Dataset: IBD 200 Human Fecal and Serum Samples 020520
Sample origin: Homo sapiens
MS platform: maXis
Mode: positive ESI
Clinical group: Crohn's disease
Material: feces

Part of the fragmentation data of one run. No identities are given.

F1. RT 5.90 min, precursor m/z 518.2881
mass | 395.224 | 396.225 | 413.235 | 414.239 | 415.240 | 429.231 | 430.239 | 431.246 | 432.248 | 433.250 | 434.256 | 447.241 | 448.247 | 449.257 | 450.261 | 451.261 | 465.252 | 466.253 | 467.266 | 468.268 | 477.256 | 495.258
intensity | 26 | 10 | 74 | 15 | 5 | 4 | 4 | 100 | 34 | 5 | 3 | 21 | 6 | 76 | 28 | 6 | 4 | 3 | 47 | 13 | 7 | 15

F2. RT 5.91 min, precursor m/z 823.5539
mass | 357.279 | 358.283 | 431.246 | 435.343 | 437.253 | 447.242 | 448.245 | 449.256 | 467.268 | 468.272 | 805.532 | 806.539 | 807.520 | 821.521
intensity | 48 | 23 | 45 | 21 | 24 | 93 | 50 | 56 | 54 | 31 | 65 | 45 | 28 | 100

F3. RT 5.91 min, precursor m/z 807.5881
mass | 413.266 | 415.281 | 416.283 | 417.289 | 431.273
intensity | 11 | 100 | 22 | 3 | 3

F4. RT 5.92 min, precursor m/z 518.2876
mass | 395.224 | 396.234 | 413.238 | 414.239 | 429.229 | 431.245 | 432.250 | 435.239 | 447.246 | 448.245 | 449.256 | 450.258 | 451.256 | 465.258 | 467.269 | 468.273 | 469.276 | 473.297 | 477.244 | 485.272 | 495.263 | 516.331
intensity | 18 | 7 | 51 | 18 | 12 | 100 | 16 | 3 | 12 | 5 | 85 | 20 | 8 | 4 | 42 | 11 | 6 | 8 | 6 | 3 | 16 | 3

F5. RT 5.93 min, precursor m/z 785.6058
mass | 243.211 | 309.255 | 321.254 | 339.270 | 355.262 | 356.264 | 357.280 | 358.281 | 373.272 | 374.276 | 375.285 | 391.281 | 676.607
intensity | 4 | 4 | 3 | 10 | 15 | 10 | 100 | 35 | 17 | 5 | 14 | 15 | 3

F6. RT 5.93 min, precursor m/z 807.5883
mass | 191.066 | 381.312 | 413.268 | 414.267 | 415.282 | 416.285 | 431.267 | 805.548
intensity | 5 | 3 | 100 | 51 | 78 | 20 | 4 | 5

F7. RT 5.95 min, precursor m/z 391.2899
mass | 95.085 | 105.069 | 107.085 | 109.100 | 119.084 | 121.100 | 133.100 | 145.100 | 147.115 | 149.131 | 159.115 | 161.132 | 173.131 | 199.147 | 201.162 | 213.162 | 215.179 | 227.178 | 309.256 | 310.260 | 337.251 | 355.261
intensity | 17 | 20 | 29 | 25 | 24 | 20 | 30 | 100 | 39 | 35 | 31 | 19 | 16 | 37 | 24 | 35 | 27 | 17 | 91 | 29 | 19 | 45

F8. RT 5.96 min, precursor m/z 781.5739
mass | 161.130 | 207.135 | 309.258 | 310.272 | 337.257 | 339.270 | 355.262 | 356.264 | 357.277 | 373.272 | 374.276 | 375.281 | 391.282 | 392.285 | 393.290
intensity | 4 | 3 | 27 | 4 | 13 | 7 | 57 | 9 | 14 | 100 | 30 | 9 | 79 | 27 | 6

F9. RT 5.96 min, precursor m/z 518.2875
mass | 395.225 | 411.227 | 412.227 | 413.235 | 414.241 | 429.230 | 430.235 | 431.247 | 432.253 | 433.256 | 447.242 | 448.247 | 449.254 | 450.253 | 451.261 | 465.254 | 466.250 | 467.269 | 468.271 | 477.242 | 495.269 | 515.295
intensity | 17 | 14 | 6 | 55 | 27 | 56 | 21 | 52 | 28 | 7 | 100 | 22 | 65 | 11 | 7 | 80 | 43 | 23 | 15 | 8 | 8 | 11

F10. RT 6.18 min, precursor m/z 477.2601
mass | 357.276 | 395.225 | 396.233 | 413.236 | 414.240 | 431.246 | 432.248 | 433.248 | 449.257 | 450.261 | 451.260 | 467.266 | 468.270
intensity | 3 | 15 | 3 | 26 | 7 | 76 | 23 | 4 | 100 | 30 | 7 | 16 | 4

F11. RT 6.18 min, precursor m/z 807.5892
mass | 357.278 | 358.280 | 415.281 | 416.284 | 417.285 | 431.242 | 433.289 | 434.291 | 449.255 | 467.265 | 805.536
intensity | 15 | 3 | 100 | 30 | 5 | 2 | 20 | 5 | 2 | 2 | 3

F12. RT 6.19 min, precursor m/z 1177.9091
mass | 339.268 | 357.276 | 358.281 | 359.289 | 375.286 | 376.290 | 393.299 | 749.569 | 785.593 | 786.606 | 787.592
intensity | 2 | 100 | 24 | 2 | 39 | 9 | 12 | 3 | 14 | 8 | 3

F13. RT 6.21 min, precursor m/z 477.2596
mass | 395.226 | 396.228 | 397.230 | 413.236 | 414.237 | 431.246 | 432.247 | 449.257 | 450.260 | 451.261 | 453.245 | 454.251 | 467.269 | 468.267
intensity | 18 | 2 | 4 | 34 | 8 | 63 | 21 | 100 | 27 | 7 | 2 | 2 | 11 | 3

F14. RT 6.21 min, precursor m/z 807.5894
mass | 357.276 | 413.250 | 415.198 | 415.282 | 416.284 | 417.284 | 433.290 | 434.295 | 599.607
intensity | 7 | 4 | 2 | 100 | 25 | 6 | 27 | 10 | 2

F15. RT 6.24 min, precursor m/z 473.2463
mass | 263.105 | 357.273 | 367.393 | 377.178 | 395.227 | 413.234 | 414.244 | 415.284 | 431.247 | 432.249 | 433.285 | 435.244 | 437.259 | 438.264 | 449.255 | 450.260 | 467.270
intensity | 5 | 6 | 5 | 5 | 17 | 29 | 12 | 7 | 97 | 11 | 9 | 5 | 8 | 4 | 100 | 21 | 17

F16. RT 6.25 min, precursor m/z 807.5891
mass | 357.277 | 358.280 | 415.281 | 416.284 | 417.288 | 433.291 | 434.295 | 608.418 | 608.920 | 609.422
intensity | 9 | 3 | 100 | 28 | 4 | 14 | 4 | 5 | 4 | 2

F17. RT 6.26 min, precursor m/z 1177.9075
mass | 339.268 | 357.278 | 358.281 | 359.286 | 375.288 | 376.293 | 393.299 | 394.301 | 767.583 | 768.586 | 785.593 | 786.598 | 787.600 | 788.602
intensity | 3 | 84 | 23 | 2 | 46 | 10 | 8 | 2 | 12 | 5 | 100 | 52 | 16 | 3

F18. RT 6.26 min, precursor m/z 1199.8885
mass | 415.281 | 416.284 | 417.288 | 433.292 | 434.297 | 608.420 | 608.920 | 807.575 | 808.579 | 809.582 | 810.587
intensity | 67 | 17 | 2 | 9 | 2 | 3 | 2 | 100 | 54 | 14 | 3

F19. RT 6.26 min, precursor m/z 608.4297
mass | 339.267 | 357.278 | 358.280 | 359.284 | 403.266 | 403.769 | 412.271 | 412.773 | 421.279 | 421.780 | 431.246 | 449.255 | 450.263 | 467.268 | 599.414 | 599.913
intensity | 5 | 100 | 25 | 3 | 6 | 3 | 8 | 3 | 3 | 2 | 6 | 10 | 2 | 5 | 3 | 3

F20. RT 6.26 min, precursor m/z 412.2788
mass | 135.115 | 147.116 | 149.131 | 161.131 | 195.137 | 201.161 | 209.151 | 211.144 | 215.178 | 221.154 | 235.164 | 243.209 | 247.168 | 249.186 | 261.184 | 263.201 | 275.199 | 321.258 | 357.278 | 358.280 | 359.286 | 395.227
intensity | 7 | 5 | 4 | 4 | 4 | 2 | 3 | 2 | 5 | 5 | 2 | 3 | 4 | 4 | 3 | 4 | 5 | 4 | 100 | 29 | 3 | 4

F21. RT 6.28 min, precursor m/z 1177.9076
mass | 339.270 | 357.278 | 358.281 | 359.285 | 375.288 | 376.292 | 377.294 | 393.300 | 767.584 | 768.586 | 785.594 | 786.597 | 787.599 | 788.604
intensity | 3 | 99 | 27 | 4 | 51 | 12 | 2 | 8 | 11 | 6 | 100 | 53 | 17 | 3

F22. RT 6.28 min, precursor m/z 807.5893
mass | 357.278 | 358.282 | 415.281 | 416.285 | 417.287 | 433.291 | 434.294 | 608.419 | 608.921
intensity | 11 | 3 | 100 | 26 | 4 | 13 | 4 | 4 | 3

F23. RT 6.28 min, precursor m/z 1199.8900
mass | 415.281 | 416.285 | 417.287 | 433.292 | 434.295 | 807.576 | 808.578 | 809.581 | 810.585
intensity | 71 | 17 | 3 | 10 | 2 | 100 | 51 | 14 | 3

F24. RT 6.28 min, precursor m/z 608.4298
mass | 339.268 | 357.278 | 358.282 | 359.288 | 403.267 | 412.273 | 412.774 | 421.279 | 431.244 | 449.254 | 450.258 | 467.270 | 590.411 | 599.414 | 599.918 | 608.421
intensity | 3 | 100 | 27 | 3 | 5 | 8 | 5 | 6 | 6 | 8 | 2 | 3 | 2 | 4 | 3 | 13

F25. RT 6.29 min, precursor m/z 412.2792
mass | 95.084 | 135.114 | 147.116 | 149.131 | 161.131 | 163.149 | 175.147 | 195.136 | 215.177 | 221.153 | 229.193 | 243.210 | 247.167 | 261.182 | 275.198 | 321.254 | 339.264 | 357.278 | 358.281 | 359.283 | 395.224 | 397.308
intensity | 3 | 5 | 4 | 5 | 6 | 4 | 3 | 3 | 7 | 5 | 4 | 4 | 4 | 4 | 10 | 4 | 7 | 100 | 16 | 7 | 8 | 3

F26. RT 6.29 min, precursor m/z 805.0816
mass | 357.278 | 415.281 | 416.285 | 417.287 | 433.292 | 434.295 | 608.420 | 608.920 | 609.421
intensity | 4 | 100 | 21 | 2 | 15 | 3 | 15 | 9 | 4

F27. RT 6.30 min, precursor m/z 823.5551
mass | 357.279 | 358.279 | 429.241 | 431.255 | 432.269 | 449.259 | 450.264 | 467.263 | 618.390 | 618.879 | 619.918 | 627.389 | 627.893 | 742.049 | 805.517 | 821.547 | 823.543
intensity | 16 | 7 | 4 | 19 | 5 | 29 | 17 | 14 | 6 | 6 | 5 | 10 | 5 | 5 | 5 | 5 | 100

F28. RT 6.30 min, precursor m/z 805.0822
mass | 357.277 | 413.265 | 415.281 | 416.285 | 433.291 | 434.295 | 608.418 | 608.923 | 609.421
intensity | 4 | 4 | 100 | 22 | 12 | 6 | 10 | 8 | 3

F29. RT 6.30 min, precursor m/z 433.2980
mass | 109.100 | 133.101 | 135.115 | 147.118 | 149.131 | 161.131 | 163.147 | 203.176 | 215.176 | 247.166 | 249.185 | 261.183 | 262.189 | 289.215 | 301.218 | 357.278 | 358.281 | 395.224 | 396.231 | 413.236 | 414.244 | 431.247
intensity | 4 | 7 | 9 | 10 | 4 | 13 | 5 | 8 | 5 | 7 | 5 | 8 | 5 | 4 | 5 | 71 | 17 | 29 | 7 | 70 | 19 | 100

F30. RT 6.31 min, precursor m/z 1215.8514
mass | 416.276 | 431.252 | 821.527 | 822.484 | 823.540 | 824.540 | 825.552 | 826.546 | 827.534 | 828.537 | 829.566 | 830.569
intensity | 4 | 5 | 11 | 5 | 100 | 50 | 18 | 4 | 4 | 5 | 21 | 5

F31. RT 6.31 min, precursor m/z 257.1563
mass | 81.068 | 93.069 | 95.084 | 97.966 | 105.069 | 107.084 | 109.100 | 119.085 | 130.045 | 143.052 | 147.116 | 150.062 | 157.069 | 170.078 | 171.083 | 178.093 | 184.092 | 197.102 | 207.119 | 216.126 | 225.130 | 235.100
intensity | 28 | 43 | 51 | 26 | 47 | 73 | 46 | 23 | 25 | 28 | 24 | 23 | 36 | 43 | 33 | 42 | 31 | 31 | 29 | 45 | 100 | 23

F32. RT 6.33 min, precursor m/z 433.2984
mass | 106.072 | 121.101 | 133.100 | 135.116 | 145.100 | 147.118 | 159.115 | 163.145 | 201.163 | 207.139 | 215.179 | 221.152 | 247.168 | 275.198 | 357.278 | 358.282 | 395.226 | 396.228 | 413.235 | 414.240 | 429.231 | 431.246
intensity | 7 | 10 | 12 | 10 | 10 | 13 | 8 | 10 | 9 | 10 | 13 | 13 | 13 | 7 | 55 | 26 | 35 | 12 | 65 | 28 | 13 | 100

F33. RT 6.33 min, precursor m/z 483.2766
mass | 93.070 | 209.078 | 359.695 | 422.734 | 431.252 | 435.246 | 436.249 | 437.263 | 438.267
intensity | 4 | 5 | 5 | 5 | 8 | 23 | 10 | 100 | 24

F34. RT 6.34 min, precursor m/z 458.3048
mass | 175.148 | 195.134 | 227.178 | 243.210 | 337.259 | 340.281 | 355.254 | 356.270 | 357.281 | 358.284 | 410.757 | 415.282 | 416.284 | 419.235 | 422.215 | 429.232 | 431.244 | 433.291 | 437.271 | 447.236 | 449.255 | 450.256
intensity | 5 | 5 | 7 | 7 | 5 | 5 | 5 | 5 | 26 | 10 | 6 | 100 | 16 | 8 | 5 | 5 | 5 | 14 | 6 | 11 | 14 | 6

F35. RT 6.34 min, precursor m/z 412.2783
mass | 81.069 | 136.119 | 147.113 | 159.114 | 161.130 | 173.121 | 193.119 | 195.138 | 211.143 | 215.174 | 221.156 | 247.171 | 301.213 | 337.111 | 337.253 | 355.261 | 357.277 | 358.280 | 395.227 | 397.309 | 402.227 | 410.767
intensity | 8 | 11 | 9 | 14 | 17 | 8 | 9 | 12 | 11 | 9 | 10 | 14 | 17 | 9 | 19 | 32 | 100 | 37 | 12 | 77 | 11 | 8

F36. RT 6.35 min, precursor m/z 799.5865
mass | 213.167 | 337.254 | 353.243 | 355.262 | 356.268 | 357.266 | 358.272 | 373.280 | 374.275 | 408.311 | 409.343 | 413.268 | 447.245 | 709.527 | 727.521 | 728.537 | 745.536 | 746.542 | 763.550 | 765.557
intensity | 3 | 9 | 5 | 100 | 25 | 8 | 3 | 7 | 6 | 4 | 3 | 20 | 3 | 3 | 8 | 4 | 8 | 5 | 5 | 3

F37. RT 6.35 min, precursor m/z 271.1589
mass | 82.013 | 177.089 | 186.222 | 214.911
intensity | 13 | 15 | 100 | 17

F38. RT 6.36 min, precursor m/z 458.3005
mass | 357.278 | 370.134 | 410.260 | 415.234 | 415.280 | 416.288 | 419.213 | 431.244 | 433.297
intensity | 11 | 6 | 7 | 5 | 100 | 33 | 5 | 8 | 20

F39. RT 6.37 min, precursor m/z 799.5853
mass | 337.252 | 338.253 | 355.262 | 356.269 | 357.269 | 358.274 | 373.275 | 413.268 | 415.280 | 710.512 | 728.528 | 745.524 | 782.557 | 787.134
intensity | 7 | 6 | 100 | 16 | 11 | 5 | 11 | 14 | 5 | 7 | 6 | 7 | 5 | 5

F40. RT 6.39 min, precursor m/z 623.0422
mass | 125.991 | 351.960 | 373.960 | 393.970 | 413.978 | 415.970 | 455.987 | 457.981 | 475.994 | 477.989 | 540.007 | 541.010 | 558.013 | 559.015
intensity | 6 | 6 | 5 | 21 | 12 | 9 | 18 | 8 | 19 | 44 | 100 | 12 | 27 | 5

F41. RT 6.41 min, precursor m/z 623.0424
mass | 331.950 | 351.959 | 353.953 | 393.971 | 413.977 | 415.972 | 455.985 | 457.982 | 475.989 | 477.989 | 540.005 | 541.003 | 558.019 | 623.033
intensity | 6 | 4 | 4 | 15 | 9 | 10 | 15 | 4 | 16 | 33 | 96 | 9 | 26 | 100

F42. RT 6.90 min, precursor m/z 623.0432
mass | 125.991 | 331.953 | 351.960 | 393.971 | 413.978 | 415.969 | 455.986 | 457.987 | 475.991 | 477.989 | 478.991 | 540.005 | 541.010 | 558.017
intensity | 7 | 12 | 7 | 18 | 11 | 13 | 18 | 6 | 19 | 39 | 7 | 100 | 14 | 34

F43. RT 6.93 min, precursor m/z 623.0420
mass | 289.946 | 331.953 | 353.955 | 393.970 | 413.975 | 415.968 | 455.987 | 475.995 | 477.988 | 540.004 | 541.011 | 558.013
intensity | 6 | 9 | 5 | 18 | 10 | 14 | 14 | 22 | 37 | 100 | 10 | 34

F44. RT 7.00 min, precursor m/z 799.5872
mass | 337.251 | 353.249 | 355.262 | 356.265 | 357.269 | 373.272 | 374.278 | 709.520 | 727.531 | 728.536 | 745.540
intensity | 5 | 3 | 100 | 26 | 5 | 15 | 3 | 3 | 5 | 3 | 3

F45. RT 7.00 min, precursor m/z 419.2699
mass | 83.088 | 159.116 | 175.146 | 225.170 | 241.196 | 245.158 | 247.169 | 299.198 | 337.251 | 355.261 | 356.269 | 357.274 | 359.234 | 373.265 | 383.240 | 392.245 | 393.208 | 401.260 | 410.255 | 411.221 | 412.216
intensity | 4 | 5 | 5 | 4 | 4 | 5 | 6 | 5 | 8 | 100 | 27 | 6 | 4 | 6 | 5 | 4 | 4 | 7 | 8 | 14 | 5

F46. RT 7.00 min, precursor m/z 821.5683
mass | 355.265 | 356.269 | 413.280 | 461.960 | 819.587 | 821.556
intensity | 3 | 4 | 2 | 2 | 2 | 100

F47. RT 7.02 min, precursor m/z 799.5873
mass | 245.152 | 319.237 | 337.254 | 355.262 | 356.265 | 357.271 | 373.274 | 374.277 | 727.533 | 728.536 | 745.545 | 746.543
intensity | 3 | 2 | 4 | 100 | 22 | 4 | 16 | 4 | 6 | 5 | 3 | 4

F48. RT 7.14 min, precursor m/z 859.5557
mass | 226.947
intensity | 100

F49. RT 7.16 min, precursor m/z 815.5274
mass | 815.511
intensity | 100

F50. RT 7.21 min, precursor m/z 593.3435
mass | 180.101 | 181.105 | 299.136 | 301.152 | 302.158 | 303.166 | 415.252 | 466.231
intensity | 34 | 8 | 4 | 100 | 21 | 9 | 4 | 6

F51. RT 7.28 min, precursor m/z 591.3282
mass | 180.101 | 181.101 | 273.158 | 274.159 | 299.146 | 301.153 | 302.084 | 302.158 | 303.169 | 344.174 | 466.230
intensity | 32 | 4 | 4 | 3 | 3 | 100 | 3 | 22 | 19 | 5 | 15

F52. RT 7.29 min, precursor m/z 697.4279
mass | 228.857
intensity | 100

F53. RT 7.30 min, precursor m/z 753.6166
mass | 135.116 | 137.131 | 149.131 | 163.147 | 169.119 | 177.163 | 181.120 | 191.178 | 195.136 | 209.151 | 217.194 | 223.169 | 231.211 | 237.183 | 245.224 | 249.184 | 263.201 | 323.272 | 341.282 | 342.288 | 359.293 | 360.296
intensity | 6 | 4 | 8 | 7 | 3 | 6 | 3 | 4 | 7 | 7 | 3 | 5 | 3 | 3 | 4 | 5 | 6 | 9 | 15 | 6 | 100 | 30

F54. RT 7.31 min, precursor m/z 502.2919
mass | 397.240 | 398.245 | 415.252 | 416.255 | 417.256 | 433.263 | 434.263 | 435.272 | 451.272 | 452.278 | 453.275 | 469.283
intensity | 24 | 8 | 45 | 14 | 3 | 75 | 20 | 4 | 100 | 26 | 6 | 3

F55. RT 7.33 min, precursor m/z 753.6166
mass | 135.115 | 149.131 | 163.147 | 177.162 | 181.121 | 191.178 | 195.136 | 203.178 | 209.152 | 223.168 | 231.209 | 237.185 | 245.225 | 249.183 | 263.199 | 277.214 | 323.273 | 341.283 | 342.284 | 359.293 | 360.297 | 361.301
intensity | 5 | 5 | 7 | 9 | 3 | 4 | 10 | 3 | 6 | 4 | 4 | 4 | 4 | 9 | 6 | 3 | 10 | 19 | 6 | 100 | 29 | 5

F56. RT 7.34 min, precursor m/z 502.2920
mass | 397.241 | 398.243 | 415.252 | 416.255 | 433.262 | 434.263 | 435.273 | 436.269 | 451.273 | 452.275 | 453.276 | 469.279
intensity | 24 | 8 | 47 | 16 | 75 | 22 | 6 | 2 | 100 | 26 | 5 | 4

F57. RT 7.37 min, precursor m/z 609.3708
mass | 313.146 | 325.157 | 360.303 | 433.257 | 451.262 | 471.168 | 551.348 | 565.268
intensity | 64 | 100 | 29 | 29 | 64 | 30 | 98 | 25

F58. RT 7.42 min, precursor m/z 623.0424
mass | 331.952 | 351.959 | 393.968 | 413.977 | 415.973 | 455.990 | 457.988 | 475.994 | 477.988 | 540.004 | 541.008 | 558.016 | 559.022 | 623.033
intensity | 7 | 6 | 12 | 8 | 10 | 13 | 4 | 9 | 34 | 78 | 9 | 22 | 6 | 100

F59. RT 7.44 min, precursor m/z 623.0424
mass | 289.941 | 291.937 | 331.952 | 351.958 | 371.967 | 393.973 | 413.974 | 415.974 | 455.986 | 457.979 | 475.989 | 477.988 | 540.006 | 541.005 | 558.015
intensity | 6 | 5 | 7 | 11 | 6 | 16 | 12 | 12 | 13 | 6 | 14 | 38 | 100 | 12 | 29

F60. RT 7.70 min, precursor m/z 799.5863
mass | 353.247 | 355.261 | 356.268 | 357.273 | 373.273 | 710.526 | 727.534 | 745.542
intensity | 5 | 100 | 12 | 6 | 13 | 7 | 6 | 8

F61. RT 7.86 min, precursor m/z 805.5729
mass | 805.557
intensity | 100

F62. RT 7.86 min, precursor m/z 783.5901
mass | 221.152 | 245.152 | 247.168 | 311.275 | 319.242 | 337.251 | 339.266 | 355.262 | 356.265 | 357.278 | 358.280 | 359.288 | 373.271 | 374.277 | 391.276 | 711.538 | 712.531 | 729.547 | 730.552 | 747.552
intensity | 2 | 3 | 3 | 3 | 2 | 3 | 8 | 97 | 24 | 100 | 28 | 4 | 30 | 7 | 2 | 9 | 2 | 8 | 5 | 4

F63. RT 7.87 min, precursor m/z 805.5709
mass | 804.480 | 805.452 | 805.559
intensity | 2 | 2 | 100
